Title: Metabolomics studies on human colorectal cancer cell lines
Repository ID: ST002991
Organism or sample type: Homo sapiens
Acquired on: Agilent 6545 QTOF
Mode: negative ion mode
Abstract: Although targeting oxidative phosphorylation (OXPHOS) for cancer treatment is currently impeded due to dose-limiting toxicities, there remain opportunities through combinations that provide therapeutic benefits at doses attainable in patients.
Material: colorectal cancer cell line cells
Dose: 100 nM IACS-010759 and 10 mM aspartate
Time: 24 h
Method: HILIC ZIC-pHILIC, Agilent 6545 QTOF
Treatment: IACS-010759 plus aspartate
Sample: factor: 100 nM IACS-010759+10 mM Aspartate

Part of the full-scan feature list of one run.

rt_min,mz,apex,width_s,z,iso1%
18.73,133.014,1.6e6,22,1,4
18.73,133.034,3.8e5,12,-,-
18.73,115.004,2.5e5,22,-,-
18.73,89.025,6.5e4,22,1,5
18.73,71.014,5.5e4,21,1,5
18.73,89.036,3.4e4,21,1,5
18.74,134.032,2.6e4,22,-,-
18.77,71.024,2.7e4,22,-,-
19.18,259.018,3.4e4,27,-,-
19.20,249.994,5.5e4,103,-,-
19.22,232.924,4.6e4,39,-,-
19.30,174.957,1.3e4,41,-,-
19.31,232.943,2.3e4,38,-,-
19.33,154.947,8.5e4,45,-,-
19.35,172.958,1.5e5,44,-,-
19.36,172.973,7.2e4,44,1,12
19.37,154.962,4.6e4,45,-,-
19.37,136.937,2.4e4,39,-,-
19.37,136.951,1.2e4,40,-,-
19.38,173.957,1.7e4,45,-,-
19.43,421.066,2.1e4,29,-,-
19.52,61.989,1.7e4,34,-,-
19.57,201.038,1.4e4,24,-,-
19.60,283.029,1.8e4,20,1,16
19.61,141.019,1.2e4,24,-,-
19.63,181.060,2.9e4,26,-,-
19.64,154.077,2.1e4,32,-,-
19.65,359.139,7.2e4,22,1,14
19.65,125.038,1.2e4,25,-,-
19.66,179.088,3.7e5,14,-,-
19.66,161.046,9.8e4,26,-,-
19.66,161.061,5.2e4,25,-,-
19.66,99.009,2.2e4,25,1,7
19.66,117.019,1.4e4,26,-,-
19.68,359.118,1.4e5,22,1,14
19.69,179.056,2.8e6,26,1,5
19.69,180.076,7.2e4,26,1,19
19.69,87.009,5.0e4,26,-,-
19.69,154.062,4.4e4,37,-,-
19.69,87.021,2.8e4,26,-,-
19.70,221.012,1.8e4,30,-,-
19.70,239.022,1.6e4,30,-,-
19.72,125.024,2.1e4,26,-,-
20.01,249.027,3.7e5,40,-,-
20.62,60.994,3.1e4,103,-,-
20.63,160.949,2.1e4,85,-,-
20.63,236.861,1.5e4,73,-,-
20.70,61.003,1.6e4,100,-,-
20.78,191.019,3.5e4,21,1,8
20.78,191.037,1.9e4,21,-,-
21.05,116.959,1.2e4,95,-,-
21.44,249.994,4.9e4,191,-,-
21.53,249.027,3.6e5,26,-,-
21.72,249.022,4.4e5,6,-,-
22.08,249.022,4.4e5,50,-,-
22.52,352.076,1.3e4,106,-,-
22.55,249.992,4.1e4,5,-,-
22.84,249.015,4.4e5,37,-,-
23.02,198.954,1.2e4,473,-,-
23.19,292.891,1.6e4,128,-,-
23.23,174.957,1.6e4,154,-,-
23.25,136.951,1.4e4,156,-,-
23.30,172.958,2.0e5,159,-,-
23.30,172.973,1.0e5,156,-,-
23.30,232.924,5.5e4,148,-,-
23.30,155.947,1.5e4,156,-,-
23.32,154.947,1.0e5,165,-,-
23.33,154.962,5.9e4,163,-,-
23.38,136.937,2.8e4,160,-,-
23.38,232.943,2.7e4,144,-,-
23.48,173.958,2.3e4,158,-,-
23.48,173.974,1.2e4,154,-,-
23.95,196.921,1.2e4,6,-,-
24.08,196.906,2.3e4,55,-,-
24.09,350.861,1.2e4,61,-,-
24.17,272.903,3.2e4,65,-,-
24.20,196.921,1.3e4,11,-,-
24.21,272.883,6.5e4,65,1,23
24.23,192.911,1.8e4,60,-,-
24.24,194.922,1.6e5,62,1,16
24.24,99.926,2.1e4,55,-,-
24.25,194.906,3.3e5,64,-,-
24.25,116.929,1.3e5,57,-,-
24.25,116.941,6.2e4,56,-,-
24.26,195.905,5.4e4,62,-,-
24.26,176.895,4.1e4,62,1,17
24.30,176.912,2.1e4,61,-,-
24.30,117.929,1.5e4,52,-,-
24.41,196.920,1.2e4,5,-,-
24.51,249.996,1.2e4,19,-,-
24.82,407.924,1.1e4,12,-,-
24.91,435.106,1.2e4,7,-,-
25.46,435.106,1.3e4,29,-,-
25.55,484.904,3.0e4,15,-,-
25.68,328.945,1.2e4,154,-,-
25.83,435.106,1.4e4,11,-,-
25.94,484.904,3.5e4,16,-,-
25.98,328.924,2.5e4,154,-,-
26.05,191.019,1.1e4,150,1,12
26.33,435.107,1.6e4,26,-,-
26.62,484.904,5.1e4,42,1,24
26.71,435.106,1.8e4,11,-,-
26.84,484.904,5.0e4,7,-,-
27.00,232.928,1.2e4,7,-,-
27.07,252.034,1.7e4,191,-,-
27.09,484.904,5.2e4,10,-,-
27.20,466.868,1.4e4,139,-,-
27.25,388.890,2.7e4,149,-,-
27.25,388.912,1.4e4,155,-,-
27.27,407.903,5.4e4,169,-,-
27.28,406.924,1.4e5,172,-,-
27.32,252.014,3.2e4,193,-,-
27.34,484.879,1.1e5,145,-,-
27.41,486.878,2.4e4,145,-,-
27.42,406.901,2.7e5,175,-,-
27.42,562.857,2.9e4,121,-,-
27.43,408.902,4.4e4,175,-,-
27.52,485.879,2.7e4,143,-,-
27.53,435.106,2.0e4,16,-,-
27.58,484.904,5.2e4,4,-,-
27.61,435.083,3.9e4,197,-,-
27.64,198.957,1.1e4,21,-,-
27.72,435.106,2.0e4,5,-,-
27.72,411.111,1.2e4,18,-,-
27.88,237.143,2.6e4,97,1,16
27.91,411.089,2.4e4,72,1,27
27.96,237.124,4.9e4,107,-,-
27.99,239.139,1.8e4,130,-,-
28.40,173.957,2.6e4,48,-,-
28.47,174.957,1.8e4,53,-,-
28.49,136.951,1.8e4,54,-,-
28.52,172.958,2.5e5,48,-,-
28.53,154.947,1.3e5,49,-,-
28.53,154.962,7.0e4,49,-,-
28.53,136.937,3.4e4,49,-,-
28.55,172.973,1.2e5,49,1,11
28.56,155.947,1.5e4,47,-,-
28.70,194.905,1.2e5,4,-,-
28.70,188.035,7.1e4,3,1,13
28.70,144.045,6.2e4,4,1,10
28.70,194.922,5.9e4,4,1,16
28.70,272.882,4.0e4,5,1,24
28.70,188.051,3.5e4,3,-,-
28.70,144.060,3.0e4,4,1,11
28.70,170.997,2.4e4,5,-,-
28.70,195.905,2.0e4,5,-,-
28.70,116.929,1.9e4,5,-,-
28.70,238.978,1.8e4,4,-,-
28.70,293.175,1.3e4,8,1,20
28.70,176.895,1.2e4,4,-,-
28.70,171.012,1.2e4,5,-,-
28.70,240.160,1.2e4,5,-,-
28.71,406.900,7.8e4,3,1,19
28.71,484.878,5.7e4,4,1,25
28.71,406.923,3.7e4,4,-,-
28.71,484.903,2.8e4,6,-,-
28.71,230.986,2.1e4,5,-,-
28.71,223.170,2.0e4,5,1,22
28.71,272.902,1.9e4,6,-,-
28.71,288.974,1.9e4,4,-,-
28.71,267.160,1.5e4,5,1,31
28.71,130.993,1.4e4,4,-,-
28.71,180.989,1.2e4,5,-,-
28.71,338.970,1.2e4,4,-,-
28.73,562.857,2.5e4,5,1,37
28.74,94.981,3.5e5,6,-,-
28.74,336.898,2.8e5,4,1,24
28.74,396.863,2.4e5,4,1,28
28.74,474.842,2.4e5,4,1,34
28.74,94.993,1.8e5,5,-,-
28.74,336.920,1.5e5,4,-,-
28.74,474.866,1.3e5,3,1,31
28.74,414.877,1.3e5,4,1,31
28.74,396.885,1.2e5,4,-,-
28.74,518.850,9.7e4,4,1,37
28.74,335.900,6.7e4,4,-,-
28.74,76.971,6.7e4,6,-,-
28.74,578.816,6.3e4,3,1,47
28.74,395.867,5.8e4,4,-,-
28.74,456.830,5.7e4,4,1,38
28.74,473.846,5.6e4,4,-,-
28.74,440.871,5.4e4,4,1,32
28.74,596.827,5.3e4,3,1,43
28.74,534.810,5.3e4,4,1,41
28.74,258.920,5.3e4,5,-,-
28.74,500.838,4.3e4,4,1,36
28.74,674.804,3.6e4,3,1,42
28.74,337.918,3.5e4,3,-,-
28.74,335.921,3.4e4,4,-,-
28.74,413.879,3.4e4,4,-,-
28.74,552.819,3.1e4,4,1,44
28.74,76.981,3.1e4,5,-,-
28.74,456.853,2.9e4,4,-,-
28.74,577.820,2.9e4,3,-,-
28.74,430.834,2.8e4,5,1,33
28.74,412.826,2.7e4,4,-,-
28.74,395.888,2.7e4,4,-,-
28.74,492.853,2.6e4,4,1,34
28.74,258.940,2.6e4,5,-,-
28.74,588.848,2.4e4,4,1,41
